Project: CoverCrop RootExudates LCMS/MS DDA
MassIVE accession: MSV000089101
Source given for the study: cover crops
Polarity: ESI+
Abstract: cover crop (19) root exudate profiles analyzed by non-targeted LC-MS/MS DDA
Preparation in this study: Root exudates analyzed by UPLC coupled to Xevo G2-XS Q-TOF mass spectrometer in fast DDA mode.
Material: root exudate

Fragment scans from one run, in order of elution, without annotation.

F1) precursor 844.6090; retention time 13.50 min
844.607	1.00,
664.639	0.16,
621.425	0.15,
327.251	0.12,
655.404	0.07,
239.243	0.06,
563.505	0.06,
826.387	0.06,
527.367	0.05,
389.167	0.05,
409.344	0.04,
728.487	0.04,
612.388	0.04,
808.595	0.04,
453.326	0.04,
596.385	0.04

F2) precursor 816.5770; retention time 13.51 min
327.253	1.00,
527.355	0.30,
816.575	0.13,
528.365	0.13,
527.376	0.11,
401.219	0.10,
328.250	0.07,
655.407	0.07,
241.134	0.06,
656.426	0.05,
328.265	0.05,
201.109	0.05,
659.360	0.04,
255.198	0.04,
71.048	0.04,
423.380	0.04,
457.046	0.03,
121.066	0.03,
397.210	0.03,
411.362	0.03,
452.195	0.03,
241.949	0.03

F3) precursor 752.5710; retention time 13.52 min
227.201	1.00,
228.205	0.06,
233.176	0.04,
117.089	0.03,
175.133	0.02,
117.096	0.02

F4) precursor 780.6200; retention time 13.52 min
780.621	1.00,
227.201	0.63,
515.329	0.30,
515.292	0.18,
628.566	0.18,
444.222	0.16,
543.460	0.15,
610.501	0.14,
763.501	0.14,
763.546	0.14,
177.118	0.14,
484.303	0.14,
117.088	0.13,
277.184	0.13,
717.484	0.13,
753.418	0.13

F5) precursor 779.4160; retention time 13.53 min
779.421	1.00,
773.006	0.03,
360.206	0.03,
227.203	0.02,
636.606	0.02,
595.403	0.02,
252.204	0.02,
738.954	0.02,
384.863	0.01,
523.228	0.01,
747.736	0.01,
758.586	0.01,
233.169	0.01,
365.258	0.01,
290.210	0.01,
764.635	0.01,
225.184	0.01,
247.112	0.01,
437.187	0.01,
511.409	0.01,
697.995	0.01,
270.220	0.01

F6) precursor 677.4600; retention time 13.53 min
677.465	1.00,
467.266	0.15,
122.080	0.13,
637.374	0.12,
157.123	0.05,
376.224	0.05,
167.114	0.04,
456.409	0.04,
660.543	0.04,
384.291	0.04,
598.444	0.04,
620.419	0.04,
231.162	0.03,
291.193	0.03,
369.365	0.03,
369.425	0.03,
418.133	0.03

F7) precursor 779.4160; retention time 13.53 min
779.416	1.00,
227.207	0.10,
496.330	0.03,
495.342	0.03,
717.596	0.03,
278.199	0.03,
655.980	0.03,
271.198	0.02,
659.476	0.02,
559.866	0.02,
456.005	0.02,
579.433	0.02,
617.561	0.02,
127.150	0.02,
590.324	0.02,
762.595	0.02,
531.362	0.02,
267.179	0.01,
765.805	0.01,
87.044	0.01,
179.106	0.01,
485.272	0.01

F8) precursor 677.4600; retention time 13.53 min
677.467	1.00,
576.393	0.07,
488.233	0.07,
157.124	0.06,
99.084	0.06,
441.215	0.05,
430.330	0.04,
533.365	0.04,
633.303	0.04,
237.173	0.04,
458.253	0.03,
593.377	0.03,
659.485	0.03

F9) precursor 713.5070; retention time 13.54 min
713.517	1.00,
633.466	0.03,
497.015	0.02,
481.429	0.01,
159.119	0.01,
436.456	0.01,
437.259	0.01,
420.271	0.01,
629.187	0.01,
391.289	0.01,
433.229	0.01,
210.149	0.01,
235.090	0.01,
539.460	0.01,
597.395	0.01,
633.434	0.01,
652.724	0.01

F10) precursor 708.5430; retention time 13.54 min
227.201	1.00,
228.203	0.13,
663.446	0.08,
491.367	0.03,
663.431	0.03,
607.381	0.03,
663.486	0.03,
588.444	0.02,
271.239	0.02,
411.234	0.02

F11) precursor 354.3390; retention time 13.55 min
116.105	1.00,
158.161	0.95,
211.077	0.95,
273.140	0.65,
313.114	0.65,
103.105	0.63,
267.002	0.60,
229.990	0.58,
142.122	0.56,
145.107	0.56,
83.054	0.49,
141.125	0.49,
337.290	0.49,
102.089	0.47,
133.064	0.47,
150.095	0.47,
153.070	0.47,
271.278	0.47,
117.059	0.42,
252.069	0.42

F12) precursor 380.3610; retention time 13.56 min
298.311	1.00,
299.311	0.11,
299.322	0.05,
102.092	0.03

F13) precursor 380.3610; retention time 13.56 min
298.310	1.00,
299.317	0.16,
339.304	0.04,
299.300	0.03

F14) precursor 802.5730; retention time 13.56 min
802.573	1.00,
458.203	0.10,
722.505	0.07,
772.065	0.07,
517.527	0.06,
677.497	0.05,
650.525	0.05,
784.669	0.04,
219.171	0.04,
251.170	0.04,
371.092	0.04,
489.386	0.04,
175.133	0.04,
784.056	0.04,
678.485	0.03,
101.055	0.03,
592.233	0.03,
678.463	0.03,
183.066	0.03,
233.170	0.03,
551.482	0.03,
624.455	0.03

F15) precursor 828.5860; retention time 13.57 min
175.137	1.00,
186.123	0.57,
233.171	0.32,
771.634	0.28,
447.897	0.24,
217.196	0.23,
703.953	0.18,
351.255	0.17,
413.301	0.17,
454.955	0.17,
810.517	0.17,
205.069	0.16,
376.762	0.16,
796.792	0.16,
117.096	0.15,
302.708	0.15,
133.087	0.14,
147.099	0.14,
189.098	0.14,
205.135	0.14,
215.141	0.14

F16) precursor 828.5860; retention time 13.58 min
828.589	1.00,
402.057	0.19,
785.576	0.12,
288.193	0.10,
239.208	0.10,
674.241	0.10,
596.385	0.09,
490.461	0.08,
421.367	0.08,
616.655	0.08,
215.142	0.07,
430.721	0.07,
89.058	0.07,
117.091	0.07,
177.110	0.07,
248.042	0.07,
341.814	0.07,
603.419	0.07,
605.411	0.07,
220.120	0.06,
321.075	0.06,
744.500	0.06

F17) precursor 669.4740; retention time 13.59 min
193.123	1.00,
575.448	0.69,
554.481	0.62,
651.197	0.60,
652.381	0.50,
413.367	0.44,
242.181	0.42,
406.261	0.42,
445.033	0.42,
530.271	0.42,
363.231	0.40,
385.111	0.40,
289.123	0.38,
559.284	0.38

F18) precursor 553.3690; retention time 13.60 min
313.180	1.00,
553.377	0.26,
314.185	0.16,
263.197	0.05,
329.238	0.05,
327.207	0.03

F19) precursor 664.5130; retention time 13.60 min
227.204	1.00,
228.204	0.09,
71.086	0.05,
360.289	0.03,
292.208	0.03,
358.252	0.03,
608.411	0.03,
494.407	0.03,
551.315	0.03,
552.317	0.03,
624.426	0.03,
152.080	0.02,
160.962	0.02,
271.212	0.02,
535.399	0.02,
601.518	0.02,
496.282	0.02,
608.356	0.02

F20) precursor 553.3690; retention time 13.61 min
313.182	1.00,
314.182	0.11,
375.129	0.04,
259.155	0.03,
263.204	0.03,
355.183	0.03,
243.962	0.03,
133.083	0.02,
282.057	0.02,
151.100	0.02

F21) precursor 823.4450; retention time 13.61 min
823.446	1.00,
808.084	0.04,
435.179	0.03,
754.441	0.02,
582.167	0.02,
795.616	0.02,
342.212	0.02,
771.603	0.02,
692.982	0.02,
703.520	0.01,
697.718	0.01,
406.318	0.01,
491.162	0.01,
572.240	0.01,
807.985	0.01,
98.006	0.01,
795.429	0.01

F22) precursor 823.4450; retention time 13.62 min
823.451	1.00,
507.381	0.05,
381.198	0.03,
744.597	0.02,
709.598	0.02,
731.455	0.01,
259.243	0.01,
423.307	0.01,
516.784	0.01,
522.396	0.01,
605.542	0.01,
798.169	0.01,
552.513	0.01,
574.991	0.01,
645.283	0.01,
786.547	0.01,
176.139	0.01,
526.865	0.01,
604.473	0.01,
696.917	0.01

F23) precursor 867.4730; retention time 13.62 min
867.465	1.00,
692.442	0.11,
314.253	0.04,
855.346	0.04,
796.028	0.03,
115.077	0.03,
395.175	0.03,
549.440	0.03,
104.101	0.02,
193.155	0.02,
85.100	0.02,
197.058	0.02,
309.209	0.02,
450.890	0.02,
822.512	0.02,
839.526	0.02,
851.205	0.02

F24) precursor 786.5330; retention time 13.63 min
786.538	1.00,
332.149	0.08,
590.221	0.03,
688.473	0.03,
108.078	0.03,
732.415	0.03,
339.165	0.03,
723.292	0.03,
483.372	0.03

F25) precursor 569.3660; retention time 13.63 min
89.060	1.00,
437.318	0.85,
309.260	0.81,
177.115	0.69,
109.106	0.63,
286.264	0.50,
371.235	0.46,
529.277	0.46,
121.110	0.44,
122.068	0.44,
566.130	0.41,
529.299	0.39,
133.083	0.37,
133.095	0.37,
283.174	0.33,
327.205	0.33

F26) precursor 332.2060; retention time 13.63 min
286.166	1.00,
255.217	0.95,
92.060	0.63,
91.059	0.61,
150.037	0.54,
195.132	0.54,
236.141	0.54,
332.205	0.49

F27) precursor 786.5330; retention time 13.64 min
786.538	1.00,
384.240	0.03,
415.224	0.02,
780.945	0.02,
488.333	0.02,
645.418	0.02,
771.754	0.02,
320.223	0.02,
630.423	0.02,
502.786	0.02,
471.371	0.02,
542.325	0.01,
706.511	0.01,
724.394	0.01,
743.485	0.01,
168.178	0.01,
246.180	0.01,
569.414	0.01,
705.893	0.01,
341.336	0.01,
441.291	0.01

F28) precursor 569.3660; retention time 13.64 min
295.197	1.00,
133.081	0.82,
175.836	0.71,
371.230	0.66,
529.288	0.65,
552.513	0.45,
174.138	0.40,
91.077	0.39,
177.111	0.39,
221.134	0.39,
265.159	0.39,
125.099	0.37,
282.259	0.37,
90.067	0.34,
131.076	0.34,
204.143	0.34,
528.364	0.34,
228.091	0.32,
401.199	0.32,
455.160	0.32,
487.942	0.32,
133.092	0.31

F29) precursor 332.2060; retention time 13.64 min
91.059	1.00,
163.147	0.74,
241.137	0.57

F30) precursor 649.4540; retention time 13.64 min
649.460	1.00,
249.180	0.09,
605.352	0.08,
135.114	0.08,
632.585	0.07,
95.082	0.06,
398.408	0.06,
485.919	0.06,
605.146	0.05,
622.416	0.05,
494.283	0.05,
534.393	0.05,
567.327	0.05,
424.230	0.04,
603.159	0.04
